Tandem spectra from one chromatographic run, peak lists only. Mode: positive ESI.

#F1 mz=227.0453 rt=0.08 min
84.9597 36
90.9767 13
98.9864 13
101.9861 6
102.9702 7
105.9347 6
113.9635 8
114.9562 2
116.9719 2
116.9971 11
117.9795 4
119.9749 2
123.9451 2
128.9503 16
131.9741 3
135.0077 8
135.9452 3
143.9966 3
144.9919 41
146.9612 7
161.9697 9
163.0025 100
163.9400 37
163.9649 8
181.0131 11
181.9506 19
186.0183 7
186.9559 14

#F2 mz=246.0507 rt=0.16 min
50.0032 2
61.0400 3
74.9529 3
84.9597 22
90.9475 9
90.9713 3
98.9865 13
101.9862 3
102.9701 4
116.9972 6
132.9697 3
144.9919 52
163.0025 100
177.9669 50
180.9745 5
181.0127 4
186.0185 10
195.9773 15
205.0240 16
205.9618 14

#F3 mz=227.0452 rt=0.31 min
84.9597 37
90.9766 11
98.9866 15
101.9862 8
102.9701 7
116.9970 12
117.9796 6
119.9753 4
119.9966 5
135.0075 9
143.9969 2
144.9920 42
161.9696 4
163.0026 100
163.9408 3
163.9648 4
181.0131 12
186.0185 17

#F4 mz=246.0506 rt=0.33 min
84.9597 22
90.9477 9
98.9864 8
101.9864 4
102.9704 3
116.9969 8
124.0873 3
135.0070 2
138.9809 2
144.9917 51
163.0025 100
177.9670 28
180.9755 2
181.0134 10
182.9701 2
186.0184 13
192.9637 2
195.9774 8
205.0242 13
205.9615 8

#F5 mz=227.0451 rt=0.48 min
84.9596 37
90.9765 10
98.9865 13
101.9861 10
102.9701 6
113.9636 5
116.9971 11
128.9506 7
135.0076 8
143.9964 2
144.9918 42
146.9616 4
161.9697 6
163.0025 100
163.9402 19
181.0129 11
181.9501 8
186.0183 17
186.9558 7

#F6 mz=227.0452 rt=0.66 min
84.9597 32
90.9766 10
98.9865 13
101.9858 7
102.9702 7
113.9635 2
116.9971 11
119.9970 4
125.9860 2
128.9506 9
135.0074 8
144.9919 42
146.9613 6
161.9702 5
163.0025 100
163.9405 20
181.0132 11
181.9508 11
186.0183 18
186.9560 12
204.9663 4

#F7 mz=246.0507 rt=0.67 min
61.0402 2
84.9597 20
90.9477 7
98.9868 9
101.9859 5
102.9702 2
116.9971 7
124.0872 3
135.0071 5
144.9919 48
163.0025 100
177.9669 30
181.0134 11
186.0182 13
195.9777 6
205.0246 9
205.9619 7

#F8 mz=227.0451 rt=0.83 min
55.9348 2
84.9597 35
90.9764 9
98.9865 14
101.9861 8
102.9701 7
105.9345 6
116.9970 12
119.9966 5
120.9807 2
128.9503 9
135.0074 10
135.9451 4
144.9917 35
146.9611 5
163.0025 100
163.9401 24
181.0131 11
181.9505 13
186.0184 16
186.9559 12

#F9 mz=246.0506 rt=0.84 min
84.9596 18
98.9865 9
101.9860 3
102.9701 3
116.9969 7
135.0076 3
144.9920 47
163.0025 100
164.0056 3
177.9669 22
181.0133 10
186.0188 16
195.9767 5
205.0243 19
205.9618 6

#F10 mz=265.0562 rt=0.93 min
61.0403 8
84.9595 13
98.9863 8
116.9960 6
124.0497 6
139.1113 6
144.9916 61
163.0026 100
177.9665 51
181.0130 10
186.0177 11
191.9942 9
194.9943 9
195.9774 10
205.0247 8
210.0041 12
262.9931 7

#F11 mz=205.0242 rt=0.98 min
61.0401 12
84.9599 45
98.9864 18
104.0452 16
139.9815 21
144.9918 19
146.0592 14
163.0023 64
164.0708 14
175.8100 11
176.1073 100
178.0855 17
180.9943 10

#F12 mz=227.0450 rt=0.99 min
55.9348 3
84.9598 39
90.9765 9
98.9865 16
101.9863 7
102.9703 5
105.9348 5
116.9970 13
119.9970 5
128.9507 11
135.0075 8
135.9453 2
144.9919 44
146.9612 6
161.9701 4
163.0025 100
163.9401 24
164.0057 3
181.0126 10
181.9507 16
186.0185 16
186.9556 13
204.9668 4

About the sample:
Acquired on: Q Exactive
Study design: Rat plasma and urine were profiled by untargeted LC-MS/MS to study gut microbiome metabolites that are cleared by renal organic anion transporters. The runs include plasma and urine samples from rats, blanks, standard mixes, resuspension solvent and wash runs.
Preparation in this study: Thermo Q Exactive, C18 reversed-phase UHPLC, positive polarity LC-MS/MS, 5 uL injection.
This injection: method: C18 RP-UHPLC, Q Exactive, positive mode; run type: standard
Tags: Urine, Plasma, metabolomics
